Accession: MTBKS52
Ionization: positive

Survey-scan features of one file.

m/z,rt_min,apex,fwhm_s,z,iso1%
182.196,16.54,2.7e1,11,-,-
685.660,16.54,1.4e1,2,-,-
752.704,16.54,8.1e0,4,-,-
662.669,16.55,2.8e1,2,-,-
623.630,16.55,2.6e1,7,-,-
589.556,16.55,2.1e1,4,-,-
640.690,16.55,1.9e1,5,-,-
143.961,16.55,1.8e1,6,-,-
141.002,16.55,1.7e1,7,-,-
730.723,16.55,1.6e1,4,-,-
105.958,16.55,1.2e1,2,-,-
538.549,16.56,3.4e1,6,-,-
577.559,16.56,3.3e1,5,-,-
646.630,16.56,3.2e1,12,-,-
660.648,16.56,2.5e1,5,-,-
615.576,16.56,1.9e1,6,-,-
528.566,16.56,1.2e1,4,-,-
603.565,16.57,2.8e1,7,-,-
706.701,16.57,2.4e1,4,-,-
406.335,16.57,2.0e1,6,-,-
508.483,16.57,1.8e1,5,-,-
102.098,16.57,1.3e1,5,-,-
667.598,16.57,1.1e1,3,-,-
536.523,16.57,2.9e1,10,-,-
139.992,16.57,1.7e1,4,-,-
170.105,16.57,1.4e1,4,-,-
487.388,16.57,1.3e1,5,-,-
744.745,16.57,9.1e0,5,-,-
587.537,16.58,2.2e1,5,-,-
642.595,16.58,2.1e1,5,-,-
670.643,16.58,1.8e1,8,-,-
535.522,16.58,1.8e1,6,-,-
142.102,16.58,9.1e0,3,-,-
149.940,16.58,8.1e0,5,-,-
257.146,16.58,7.1e0,3,-,-
630.602,16.59,3.0e1,4,1,53
553.558,16.59,1.9e1,5,-,-
506.483,16.59,1.4e1,4,-,-
595.601,16.60,2.9e1,6,-,-
560.531,16.60,2.8e1,4,-,-
570.484,16.60,2.0e1,8,-,-
586.536,16.60,2.0e1,5,-,-
520.496,16.60,1.6e1,10,-,-
355.288,16.60,1.2e1,6,-,-
677.680,16.61,1.4e1,5,-,-
105.967,16.61,7.2e0,3,-,-
568.578,16.62,4.0e1,7,-,-
554.577,16.62,3.9e1,8,-,-
223.997,16.62,8.1e0,4,-,-
605.586,16.62,3.1e1,7,-,-
602.566,16.62,2.7e1,5,-,-
666.696,16.62,2.0e1,5,-,-
599.562,16.62,1.5e1,6,-,-
504.470,16.62,1.3e1,9,-,-
522.514,16.63,2.9e1,4,-,-
273.173,16.63,2.7e1,7,-,-
601.543,16.63,2.0e1,4,-,-
139.996,16.63,1.6e1,5,-,-
171.151,16.63,1.4e1,4,-,-
484.492,16.63,1.1e1,5,-,-
612.195,16.63,1.0e1,4,-,-
634.642,16.64,4.0e1,3,-,-
582.607,16.64,3.9e1,5,-,-
184.998,16.64,1.5e1,5,-,-
644.624,16.65,3.1e1,5,-,-
261.155,16.65,2.5e1,6,-,-
574.541,16.65,2.1e1,5,-,-
658.633,16.66,3.2e1,4,-,-
692.699,16.66,2.3e1,4,-,-
217.110,16.66,1.8e1,10,-,-
103.960,16.67,2.7e1,7,-,-
512.511,16.67,2.6e1,5,-,-
688.684,16.68,2.7e1,6,-,-
546.508,16.68,2.0e1,8,-,-
720.720,16.68,1.9e1,5,-,-
645.615,16.68,1.9e1,3,-,-
518.484,16.68,1.4e1,5,-,-
713.668,16.68,7.9e0,3,-,-
618.606,16.68,3.8e1,8,-,-
406.346,16.68,2.0e1,8,-,-
617.597,16.68,1.7e1,2,-,-
112.117,16.68,1.3e1,4,-,-
517.305,16.68,7.1e0,4,-,-
566.573,16.69,4.4e1,6,-,-
578.579,16.69,4.3e1,5,-,-
577.561,16.69,2.7e1,4,-,-
673.661,16.69,1.3e1,3,-,-
714.682,16.69,1.3e1,5,-,-
523.513,16.69,1.2e1,3,-,-
529.458,16.69,1.0e1,6,-,-
579.569,16.70,3.4e1,6,-,-
702.686,16.70,3.1e1,5,-,-
588.553,16.70,2.9e1,6,-,-
567.572,16.70,2.9e1,4,-,-
524.525,16.70,2.9e1,7,-,-
667.608,16.70,1.0e1,4,-,-
304.991,16.70,9.1e0,6,-,-
532.378,16.70,6.3e0,4,-,-
634.621,16.71,4.0e1,5,-,-
539.534,16.71,2.9e1,9,-,-
528.555,16.71,1.1e1,4,-,-
550.551,16.72,4.2e1,6,-,-
570.596,16.72,1.8e1,3,-,-
573.525,16.72,1.6e1,4,-,-
619.434,16.72,1.1e1,3,-,-
226.960,16.72,8.1e0,4,-,-
498.510,16.73,2.0e1,7,-,-
712.669,16.73,1.0e1,4,-,-
590.574,16.73,3.8e1,9,-,-
273.178,16.73,3.2e1,4,-,-
692.707,16.73,2.2e1,4,-,-
215.131,16.73,1.9e1,5,-,-
136.033,16.73,1.3e1,6,-,-
105.961,16.73,1.2e1,5,-,-
732.729,16.73,1.2e1,4,-,-
345.242,16.73,7.1e0,4,-,-
491.423,16.73,5.1e0,5,-,-
702.702,16.74,2.2e1,6,-,-
656.629,16.74,2.0e1,6,-,-
534.503,16.74,1.9e1,4,-,-
517.321,16.74,4.4e0,4,-,-
646.638,16.75,3.3e1,10,-,-
615.567,16.75,2.9e1,22,-,-
540.562,16.75,2.4e1,5,-,-
685.671,16.75,8.5e0,5,-,-
536.528,16.76,3.7e1,12,-,-
616.588,16.76,3.3e1,7,-,-
602.575,16.76,3.2e1,5,-,-
581.583,16.76,3.1e1,6,-,-
102.133,16.77,4.4e1,52,-,-
265.971,16.77,1.6e1,5,-,-
598.554,16.77,1.3e1,3,-,-
392.303,16.78,3.2e1,5,-,-
652.674,16.78,2.6e1,5,-,-
600.552,16.78,2.1e1,9,-,-
532.485,16.78,1.6e1,5,-,-
559.509,16.78,1.4e1,5,-,-
509.485,16.78,1.4e1,5,-,-
571.489,16.78,1.4e1,5,-,-
580.598,16.79,4.3e1,3,-,-
590.568,16.79,3.9e1,8,-,-
548.519,16.79,3.4e1,5,-,-
567.580,16.79,2.5e1,2,-,-
589.559,16.79,2.2e1,8,-,-
714.715,16.79,2.0e1,3,-,-
597.637,16.79,1.8e1,8,-,-
399.319,16.79,1.6e1,6,-,-
112.020,16.79,1.6e1,3,-,-
541.130,16.79,3.6e1,4,-,-
542.127,16.79,2.2e1,4,-,-
560.527,16.79,2.1e1,5,-,-
250.182,16.79,1.2e1,8,-,-
450.401,16.79,6.1e0,4,-,-
408.367,16.79,5.1e0,6,-,-
614.573,16.80,2.7e1,3,-,-
534.499,16.80,1.8e1,4,-,-
549.541,16.80,1.7e1,6,-,-
535.517,16.80,1.7e1,3,-,-
521.485,16.80,1.4e1,4,-,-
171.162,16.80,1.0e1,6,-,-
557.483,16.80,9.3e0,7,-,-
692.693,16.81,2.2e1,5,-,-
494.473,16.81,1.3e1,8,-,-
111.023,16.82,2.3e1,5,-,-
556.601,16.82,1.8e1,4,-,-
129.994,16.82,1.5e1,7,-,-
371.330,16.82,1.4e1,3,-,-
482.488,16.82,1.3e1,6,-,-
564.562,16.83,4.4e1,9,-,-
605.588,16.83,3.9e1,14,-,-
601.545,16.83,2.1e1,11,-,-
663.462,16.83,1.2e1,3,-,-
552.562,16.84,4.3e1,14,-,-
665.685,16.84,2.5e1,8,-,-
558.511,16.84,1.9e1,9,-,-
506.465,16.84,1.4e1,4,-,-
486.517,16.84,8.1e0,5,-,-
422.386,16.84,7.1e0,5,-,-
538.539,16.84,4.4e1,16,-,-
660.656,16.84,3.7e1,8,-,-
551.547,16.84,2.1e1,3,-,-
583.626,16.84,1.4e1,5,-,-
497.488,16.84,8.1e0,6,-,-
590.579,16.85,3.9e1,6,-,-
674.670,16.85,3.1e1,5,-,-
631.606,16.85,2.4e1,8,-,-
215.135,16.85,2.0e1,7,-,-
691.693,16.85,1.3e1,5,-,-
102.095,16.85,1.3e1,7,-,-
670.638,16.86,1.9e1,10,-,-
149.940,16.86,1.3e1,8,-,-
274.179,16.86,5.1e0,3,-,-
550.539,16.87,3.1e1,4,-,-
664.687,16.87,3.1e1,4,-,-
628.574,16.87,1.7e1,3,-,-
569.597,16.87,1.6e1,8,-,-
555.567,16.87,1.4e1,7,-,-
331.231,16.87,8.1e0,5,-,-
130.164,16.87,5.1e0,4,-,-
597.618,16.88,2.2e1,5,-,-
